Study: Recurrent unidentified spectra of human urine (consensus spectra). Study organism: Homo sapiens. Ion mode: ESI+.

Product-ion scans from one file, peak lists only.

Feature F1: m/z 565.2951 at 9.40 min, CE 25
[218.1542,3] | [236.1648,100] | [330.1374,14].

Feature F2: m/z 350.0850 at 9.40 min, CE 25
[70.0653,4] | [143.0104,3] | [181.0173,3] | [199.0279,4] | [218.0426,100] | [244.9795,12] | [262.9900,30] | [267.9954,2] | [281.0005,12] | [286.0061,5] | [350.0853,24].

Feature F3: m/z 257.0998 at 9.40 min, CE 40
[56.9650,7] | [98.0967,8] | [137.0597,6] | [142.0177,6] | [160.0283,6] | [187.9794,4] | [190.0178,10] | [202.0178,4] | [208.0284,35] | [211.0868,7] | [211.1809,9] | [215.9747,14] | [220.0284,11] | [226.0389,8] | [233.0598,6] | [233.9851,100] | [234.0439,5] | [251.9956,28].

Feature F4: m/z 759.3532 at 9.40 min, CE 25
[218.1542,3] | [236.1649,100].

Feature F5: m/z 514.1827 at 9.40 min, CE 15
[514.1825,100].

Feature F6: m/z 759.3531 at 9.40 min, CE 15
[236.1647,100].

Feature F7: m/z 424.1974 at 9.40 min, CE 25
[114.0664,3] | [248.0914,5] | [248.1286,6] | [248.1649,100] | [424.1969,28].

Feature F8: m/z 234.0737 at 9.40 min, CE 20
[105.0335,11] | [154.0319,2] | [188.0707,5] | [192.9943,8] | [193.0170,6] | [206.0001,5] | [207.0539,2] | [210.9505,10] | [210.9689,59] | [210.9898,2] | [211.0044,11] | [211.0284,19] | [211.0642,11] | [216.0644,18] | [216.1019,6] | [216.1123,5] | [228.9793,16] | [234.0751,100].

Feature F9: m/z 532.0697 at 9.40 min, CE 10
[178.2293,1] | [259.0752,1] | [321.0753,2] | [452.1125,4] | [532.0694,100].

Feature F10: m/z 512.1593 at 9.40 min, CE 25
[137.0059,7] | [151.0215,4] | [179.0165,7] | [182.1179,100] | [200.1285,8] | [336.1267,8] | [370.1405,3] | [512.1589,66].

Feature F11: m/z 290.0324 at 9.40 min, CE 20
[168.1023,6] | [183.9932,10] | [185.0246,9] | [186.0087,100] | [203.0354,22] | [204.0192,57] | [204.8733,13] | [229.0149,9] | [229.9988,16] | [246.0414,54] | [247.0253,32] | [248.0093,69] | [248.9007,12] | [266.8735,14] | [267.0589,30] | [267.8716,16] | [272.0208,8] | [290.0314,30].

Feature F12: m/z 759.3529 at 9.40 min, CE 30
[184.0372,3] | [218.1542,6] | [236.1648,100].

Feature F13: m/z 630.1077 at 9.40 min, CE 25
[237.9601,8] | [255.9708,18] | [274.0383,42] | [275.0460,15] | [293.0568,17] | [319.0362,5] | [321.0179,5] | [322.0051,93] | [323.0132,100] | [365.9948,13] | [367.0033,49] | [383.0221,17] | [385.0138,5] | [457.0747,7] | [483.0538,11] | [484.0362,8] | [501.0644,78] | [502.0674,9].

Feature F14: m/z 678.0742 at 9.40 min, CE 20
[237.9600,3] | [255.9707,5] | [321.0177,3] | [322.0041,14] | [323.0131,100] | [324.0165,6] | [325.0127,2] | [365.9931,5] | [367.0031,98] | [368.0061,7] | [385.0138,10] | [417.9720,3] | [418.9761,3] | [419.9889,28] | [420.9919,3] | [531.0208,3] | [549.0314,85] | [550.0344,11].

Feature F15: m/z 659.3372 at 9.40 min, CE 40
[101.0711,3] | [201.1236,6] | [218.1544,11] | [236.1649,100].

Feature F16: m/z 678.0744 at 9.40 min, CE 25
[237.9596,5] | [255.9704,17] | [321.0171,3] | [322.0041,17] | [323.0128,100] | [324.0162,6] | [365.9942,4] | [367.0028,34] | [368.0054,2] | [385.0133,3] | [417.9725,4] | [419.9885,19] | [549.0313,16].

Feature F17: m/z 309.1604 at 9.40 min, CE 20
[181.0177,1] | [199.0283,2] | [244.9800,2] | [262.9904,8] | [281.0009,7] | [286.0068,1] | [304.0172,1] | [309.1604,100].

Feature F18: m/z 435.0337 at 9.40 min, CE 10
[235.9853,2] | [277.9960,20] | [289.9960,8] | [305.9913,13] | [308.0066,2] | [313.9962,3] | [336.0020,2] | [366.0119,11] | [375.9972,2] | [376.0340,3] | [394.0072,100] | [395.0059,3] | [412.0180,16] | [430.0284,4] | [435.0343,41].

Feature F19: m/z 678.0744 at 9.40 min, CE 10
[367.0030,11] | [496.0457,4] | [549.0313,100] | [550.0340,12] | [678.0743,85].

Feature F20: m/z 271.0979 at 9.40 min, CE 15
[86.0966,3] | [95.0494,2] | [179.0679,2] | [181.0516,3] | [207.0994,93] | [208.1074,8] | [225.0718,4] | [228.9136,8] | [247.8843,6] | [248.0398,4] | [248.9005,4] | [271.0974,100].

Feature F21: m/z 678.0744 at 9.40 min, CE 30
[237.9601,16] | [255.9708,56] | [256.9738,3] | [322.0048,22] | [323.0132,100] | [324.0166,7] | [365.9950,2] | [367.0032,12] | [417.9728,4] | [419.9889,14].

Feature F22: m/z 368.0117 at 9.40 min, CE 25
[192.1021,9] | [206.0113,13] | [224.0219,3] | [239.1071,2] | [247.0279,16] | [257.1176,3] | [265.0387,90] | [283.0493,63] | [283.0968,12] | [301.1074,15] | [326.9850,12] | [327.0871,2] | [344.9956,100] | [345.0976,4] | [363.0062,42].

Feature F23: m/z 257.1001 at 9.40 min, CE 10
[208.0284,1] | [233.9851,2] | [240.1527,2] | [251.9957,1] | [257.1003,100].

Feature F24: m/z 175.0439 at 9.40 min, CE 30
[56.9647,7] | [89.0071,4] | [98.0124,6] | [104.0306,11] | [111.0203,5] | [113.0359,4] | [113.9637,3] | [117.0384,17] | [120.0255,4] | [124.0281,10] | [126.0437,27] | [132.9809,4] | [133.0173,8] | [133.0333,30] | [146.0412,100] | [150.9914,5] | [155.0465,12] | [175.0439,6].

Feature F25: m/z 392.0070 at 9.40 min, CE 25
[149.0237,6] | [215.0682,4] | [216.0725,6] | [216.1023,4] | [217.9903,5] | [233.9851,46] | [251.9957,13] | [261.9807,6] | [271.0081,10] | [272.0008,13] | [275.9957,100] | [287.9956,29] | [289.0191,8] | [299.9953,6] | [303.9904,17] | [311.9955,8] | [315.9905,13] | [327.9909,4].

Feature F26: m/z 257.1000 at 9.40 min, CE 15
[160.0283,1] | [177.0548,1] | [190.0178,1] | [208.0284,2] | [233.9851,7] | [240.1527,1] | [251.9957,2] | [257.1003,100].

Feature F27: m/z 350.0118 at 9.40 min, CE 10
[240.0176,2] | [259.0752,5] | [285.9693,9] | [303.0649,4] | [303.9798,22] | [308.9852,35] | [309.9888,3] | [321.0757,10] | [321.9903,13] | [322.0796,2] | [326.9958,100] | [327.9989,8] | [345.0064,37] | [346.0094,3].

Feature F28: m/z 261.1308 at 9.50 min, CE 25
[85.0280,1] | [120.0804,1] | [133.0646,1] | [151.0752,1] | [188.0704,1] | [209.9849,1] | [216.1131,1] | [219.8977,1] | [219.9690,6] | [219.9891,1] | [220.9773,4] | [237.9084,2] | [237.9799,18] | [238.9850,1] | [244.0969,1] | [255.9781,1] | [255.9913,4] | [261.1309,100].

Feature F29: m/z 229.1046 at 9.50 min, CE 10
[137.0597,1] | [188.0383,1] | [206.0488,1] | [229.1048,100].

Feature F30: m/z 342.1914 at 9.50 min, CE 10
[90.0385,1] | [105.0141,1] | [115.0713,1] | [131.1530,1] | [136.1702,1] | [142.1352,1] | [166.0863,5] | [191.9755,1] | [193.8559,1] | [197.2472,1] | [211.1443,2] | [267.7423,1] | [301.0351,2] | [302.0648,2] | [318.9612,2] | [323.9718,1] | [336.8960,3] | [342.1916,100].

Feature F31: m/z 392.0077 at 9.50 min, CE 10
[149.0234,12] | [233.9849,7] | [271.0089,5] | [275.9959,44] | [279.1602,4] | [287.9956,13] | [289.9751,7] | [303.9911,9] | [306.0066,9] | [311.9969,5] | [312.0364,4] | [315.9912,4] | [330.0072,4] | [331.9850,10] | [334.0018,4] | [346.0004,5] | [368.9809,7] | [392.0073,100].

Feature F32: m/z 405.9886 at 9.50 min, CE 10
[168.8947,2] | [177.0374,2] | [178.2278,8] | [249.1550,3] | [261.1181,3] | [318.9899,3] | [326.0313,26] | [344.0419,12] | [405.9886,100].

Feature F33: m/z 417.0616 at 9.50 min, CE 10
[114.0662,3] | [178.2269,9] | [215.7915,3] | [241.1070,7] | [241.1440,3] | [287.0140,3] | [288.0179,5] | [306.0280,5] | [314.6869,3] | [316.0128,14] | [334.0238,26] | [335.0739,4] | [357.0083,5] | [357.0853,3] | [376.0349,25] | [393.9951,5] | [394.0451,100] | [412.0557,37].

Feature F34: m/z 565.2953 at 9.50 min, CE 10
[54.8936,7] | [123.9203,6] | [166.2148,7] | [173.1062,7] | [218.0680,8] | [219.0418,6] | [219.7901,7] | [236.1651,100] | [261.7649,7] | [353.3332,6] | [387.3112,7] | [389.0192,10] | [407.0296,12] | [467.1196,8] | [488.3844,6] | [493.0266,7] | [534.8519,7] | [565.2950,97].

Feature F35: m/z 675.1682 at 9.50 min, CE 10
[80.9324,2] | [118.1597,2] | [125.9737,2] | [132.0106,2] | [162.0556,3] | [204.0872,6] | [335.6540,2] | [338.0879,100] | [371.8093,2] | [389.8192,3] | [414.5090,2] | [628.7331,2] | [641.6104,2].

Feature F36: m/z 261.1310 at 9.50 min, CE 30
[237.9083,1] | [261.1310,100].

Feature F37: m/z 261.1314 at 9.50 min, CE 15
[261.1314,100].

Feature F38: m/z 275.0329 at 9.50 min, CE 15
[142.9878,3] | [159.9906,2] | [160.9985,6] | [196.1124,3] | [197.1156,3] | [214.9184,2] | [219.0431,5] | [232.0145,5] | [232.9286,4] | [233.9853,2] | [234.0072,2] | [234.0214,2] | [247.0380,26] | [251.8989,3] | [251.9962,2] | [257.0600,6] | [269.9092,2] | [275.0330,100].

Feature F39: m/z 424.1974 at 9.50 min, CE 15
[114.0662,3] | [162.0551,1] | [248.0917,6] | [248.1294,5] | [248.1649,63] | [249.1113,1] | [286.0740,2] | [424.1968,100].

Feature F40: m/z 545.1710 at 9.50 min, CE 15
[58.0482,2] | [84.9775,3] | [160.0427,11] | [162.0550,5] | [171.0331,3] | [185.1797,3] | [197.7666,3] | [220.1216,2] | [282.7384,3] | [323.1066,100] | [367.0967,10] | [510.1338,32] | [528.1451,7].

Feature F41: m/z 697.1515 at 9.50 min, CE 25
[162.0557,4] | [181.8180,2] | [184.0373,100] | [215.2366,2] | [224.1036,2] | [244.2307,3] | [273.2457,2] | [286.3424,2] | [318.1182,3] | [345.0733,10] | [357.8755,2] | [360.0698,33] | [363.0821,3] | [413.8097,3] | [640.4490,2] | [685.3582,2].

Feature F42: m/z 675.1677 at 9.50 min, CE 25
[96.9607,7] | [103.0074,6] | [111.1177,6] | [162.0555,67] | [177.1568,5] | [186.0762,9] | [204.7672,6] | [226.8998,6] | [285.0852,6] | [293.8642,6] | [338.0875,100] | [338.8353,5] | [348.1022,6] | [411.3663,6] | [431.4297,7] | [594.4010,6] | [624.4144,6] | [672.9535,6].

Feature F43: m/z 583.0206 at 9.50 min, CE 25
[162.0549,10] | [236.9839,8] | [254.9949,5] | [277.9961,9] | [278.9943,100] | [290.9944,25] | [293.0095,8] | [306.9898,17] | [314.9941,14] | [318.9896,9] | [327.0305,25] | [333.0045,6] | [334.9849,10] | [349.0012,9] | [367.0115,9] | [376.9937,8] | [395.0059,53] | [406.9876,11].

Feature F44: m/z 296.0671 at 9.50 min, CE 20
[91.9304,2] | [105.0337,2] | [126.0220,2] | [178.2295,2] | [205.9985,2] | [208.0140,14] | [218.9051,2] | [250.1107,6] | [252.0408,28] | [254.9958,10] | [255.0172,12] | [255.0547,4] | [273.0070,11] | [273.0270,5] | [273.8661,2] | [278.1048,2] | [294.0514,4] | [296.0671,100].

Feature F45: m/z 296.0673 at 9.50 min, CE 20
[97.1014,4] | [105.0381,3] | [138.8839,3] | [190.0029,3] | [208.0142,18] | [232.9290,3] | [237.0444,3] | [244.8878,3] | [250.1111,5] | [252.0408,35] | [255.0163,16] | [255.0542,9] | [272.8808,4] | [273.0272,3] | [278.0390,4] | [285.9594,3] | [294.0508,4] | [296.0670,100].

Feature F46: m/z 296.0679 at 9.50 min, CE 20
[101.9908,2] | [105.0337,2] | [167.0078,5] | [181.9989,4] | [208.0139,19] | [211.0647,2] | [244.8867,4] | [250.1109,5] | [252.0406,30] | [252.0621,3] | [254.9956,8] | [255.0165,22] | [255.0540,8] | [257.9604,2] | [273.0063,8] | [273.0256,3] | [278.0402,2] | [296.0670,100].

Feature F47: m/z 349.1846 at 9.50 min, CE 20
[196.9886,1] | [217.0607,1] | [220.0270,1] | [221.0246,3] | [222.0059,1] | [236.0223,1] | [246.0446,1] | [249.0435,1] | [262.9901,2] | [264.0170,11] | [264.0546,1] | [265.0140,3] | [281.0004,1] | [282.0272,2] | [283.0260,1] | [286.0061,1] | [331.1566,1] | [349.1840,100].

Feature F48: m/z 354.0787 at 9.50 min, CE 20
[113.8714,9] | [121.0290,14] | [177.9818,10] | [178.0508,11] | [213.0684,30] | [238.0120,10] | [256.0224,11] | [266.0067,10] | [274.1120,10] | [292.0866,14] | [293.0249,75] | [311.0274,30] | [312.0319,14] | [313.0364,11] | [329.0370,100] | [330.0416,41] | [336.0577,38] | [347.0482,40].

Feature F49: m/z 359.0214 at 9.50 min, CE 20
[50.9488,4] | [175.9679,11] | [229.9790,5] | [247.9891,53] | [255.9949,6] | [256.0148,5] | [258.2636,4] | [284.1038,4] | [297.0586,4] | [298.9894,4] | [315.0313,100] | [315.0693,9] | [316.0302,6] | [317.0008,8] | [318.0252,4] | [333.0790,4] | [349.8495,4] | [359.0260,4].

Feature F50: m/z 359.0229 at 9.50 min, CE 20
[84.0342,4] | [108.9567,3] | [165.0907,3] | [175.9681,6] | [193.9792,3] | [229.9782,10] | [247.9890,65] | [255.9936,4] | [256.0140,7] | [262.0046,4] | [284.1029,4] | [312.9188,3] | [315.0313,100] | [315.0528,4] | [315.0699,8] | [316.0301,5] | [317.0011,8] | [359.0260,7].

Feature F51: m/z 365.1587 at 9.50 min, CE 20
[86.9817,2] | [92.1056,2] | [106.9347,2] | [112.0717,2] | [129.8485,1] | [173.1310,2] | [176.9951,2] | [177.9901,3] | [178.9533,2] | [189.0897,2] | [222.1410,2] | [257.1688,2] | [262.0174,2] | [296.7287,2] | [318.9801,3] | [323.9823,2] | [346.1779,2] | [365.1578,100].

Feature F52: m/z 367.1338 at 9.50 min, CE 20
[90.9767,3] | [114.0663,24] | [115.0694,5] | [131.0853,4] | [133.0856,3] | [145.1012,5] | [169.1337,4] | [178.2146,5] | [191.0698,6] | [191.1070,13] | [191.1171,3] | [206.0111,8] | [224.0219,3] | [277.0960,3] | [293.0099,3] | [321.1221,100] | [353.7456,3] | [367.1333,17].

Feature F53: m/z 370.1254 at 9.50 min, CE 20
[75.0936,1] | [84.0811,2] | [104.1052,2] | [154.9427,2] | [178.2178,2] | [194.0810,2] | [208.0069,5] | [263.8902,1] | [266.0130,2] | [269.0750,7] | [307.2265,2] | [320.7743,2] | [347.9324,2] | [363.8916,2] | [365.9465,2] | [370.1227,100].

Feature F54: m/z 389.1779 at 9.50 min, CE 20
[133.0858,3] | [134.0888,2] | [178.2267,3] | [210.1126,2] | [213.1100,4] | [214.8048,1] | [245.0491,2] | [265.0418,2] | [272.0046,2] | [273.0635,2] | [274.7026,2] | [283.9412,1] | [335.4117,2] | [362.4231,2] | [372.2307,2] | [389.1783,100].

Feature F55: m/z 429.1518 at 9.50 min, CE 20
[61.0398,8] | [82.9325,3] | [106.1227,3] | [133.0650,7] | [167.0551,3] | [178.2270,9] | [193.0864,100] | [253.1417,8] | [253.1641,4] | [259.0859,3] | [285.0074,3] | [308.0254,7] | [312.6716,3] | [341.0196,5] | [345.9763,3] | [349.0139,3] | [359.0283,13] | [388.0187,6].

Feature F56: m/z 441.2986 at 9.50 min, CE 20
[241.0740,2] | [242.0786,3] | [253.0393,2] | [265.1045,4] | [265.1185,2] | [265.1413,3] | [270.7339,2] | [283.0843,3] | [312.0841,3] | [315.0215,2] | [315.1574,2] | [353.0551,2] | [372.0622,2] | [381.0878,2] | [400.0549,4] | [400.0999,8] | [418.1097,6] | [441.2976,100].

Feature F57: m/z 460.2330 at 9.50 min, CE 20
[259.0750,1] | [284.2006,2] | [460.2329,100].

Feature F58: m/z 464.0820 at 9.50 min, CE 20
[151.9840,7] | [177.9994,7] | [180.0654,9] | [182.0447,7] | [223.0205,23] | [224.0562,7] | [241.0313,100] | [275.0667,7] | [288.0886,6] | [288.1235,29] | [293.0765,38] | [299.0702,7] | [313.0848,8] | [343.0598,44] | [345.0750,20] | [428.0583,6] | [446.0710,12] | [464.0810,35].

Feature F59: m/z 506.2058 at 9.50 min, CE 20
[120.8791,2] | [122.0273,11] | [123.1167,4] | [174.8418,2] | [178.2253,6] | [191.1434,34] | [199.0604,2] | [209.1538,100] | [293.1750,2] | [296.0507,4] | [318.0505,3] | [318.2762,2] | [320.7682,2] | [330.1358,3] | [330.1740,7] | [391.0558,2] | [494.9261,2] | [506.2059,4].

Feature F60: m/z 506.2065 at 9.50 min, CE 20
[62.0794,3] | [72.0055,2] | [104.0553,4] | [122.0270,8] | [165.8669,4] | [182.8670,4] | [191.1433,32] | [209.1537,100] | [270.7243,4] | [330.1360,12] | [330.1732,11] | [399.4871,5] | [426.8006,4] | [506.2076,5].
